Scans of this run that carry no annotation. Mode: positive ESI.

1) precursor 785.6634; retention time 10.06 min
146.9796	1
184.0714	26
185.0765	4
221.0409	2
529.4197	1
602.5140	3
711.6979	1
726.5049	2
743.6168	8
743.6469	2
767.7370	3
768.4704	2
785.6617	100

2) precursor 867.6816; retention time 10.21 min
264.2691	2
287.2335	1
313.2506	1
563.4982	2
579.5315	1
585.4862	2
586.5899	1
587.4913	1
611.5006	1
625.5128	2
782.5609	1
825.6873	7
849.7252	1
864.8723	1
864.9183	1
864.9574	1
867.6851	100

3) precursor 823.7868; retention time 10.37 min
313.2736	2
314.2770	1
521.4553	6
522.4578	11
523.4706	13
524.4737	21
536.4743	2
538.4890	2
549.4859	47
550.4899	100
551.5020	27
552.5060	56
563.5024	1
564.5050	3
565.5174	2
566.5217	5
577.5165	8
578.5211	25
579.5338	9
580.5370	22
606.5508	2
764.5884	2
806.7311	3

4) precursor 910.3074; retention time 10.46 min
589.5164	1
604.8411	1
605.8381	15
606.8439	19
607.8509	16
608.8562	14
609.8648	10
610.8682	9
611.8777	5
612.8824	4
613.8892	2
625.5089	1
626.5225	1
627.6066	1
628.5294	1
653.6041	1
654.6105	1
892.7875	1
906.3157	1
906.7565	25
907.8224	1
910.3007	100

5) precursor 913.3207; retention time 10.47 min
565.5165	1
566.5234	1
590.5195	1
591.5333	2
592.5361	3
603.5289	1
604.5334	1
607.8525	3
608.8582	27
609.8645	32
610.8705	26
611.4976	1
611.8770	18
612.8822	10
613.5121	1
613.8886	5
614.5175	1
614.8937	1
625.5203	1
626.5218	1
639.5313	1
640.5378	1
895.8615	1
896.7735	2
910.3667	1
913.3182	100

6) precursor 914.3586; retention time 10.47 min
592.5359	2
593.5397	3
599.5029	1
608.8583	9
609.8635	88
610.8703	100
611.8759	72
612.8821	43
613.8872	17
614.8945	2
897.7844	2

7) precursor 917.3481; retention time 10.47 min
611.8766	9
612.8833	79
613.8901	53
614.8920	6
914.3851	1
917.3403	100

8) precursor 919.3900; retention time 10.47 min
612.8833	8
613.8895	58
614.8932	100
615.8949	7

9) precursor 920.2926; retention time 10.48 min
612.8859	1
613.8892	5
614.8927	14
615.8958	16
616.9006	1
631.8463	1
632.8532	1
920.2889	100

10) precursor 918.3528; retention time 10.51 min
612.8834	8
613.8897	85
614.8935	8
900.8705	1
918.3484	100

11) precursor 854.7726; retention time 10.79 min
239.2363	2
551.5020	21
552.5049	59
553.5085	57
566.5184	4
567.5250	3
579.5332	30
580.5371	82
581.5392	100
608.5669	1
609.5710	2

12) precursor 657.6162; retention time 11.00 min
135.1165	1
147.1159	1
149.1318	1
161.1319	2
175.1479	1
215.1789	1
243.2090	1
257.2235	1
259.2394	1
287.2719	1
288.2671	1
289.2704	16
369.3505	17
370.3532	7
657.6142	100

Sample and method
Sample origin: Ovis aries
Sample: material: plasma; dose: none; treatment: untreated control
Data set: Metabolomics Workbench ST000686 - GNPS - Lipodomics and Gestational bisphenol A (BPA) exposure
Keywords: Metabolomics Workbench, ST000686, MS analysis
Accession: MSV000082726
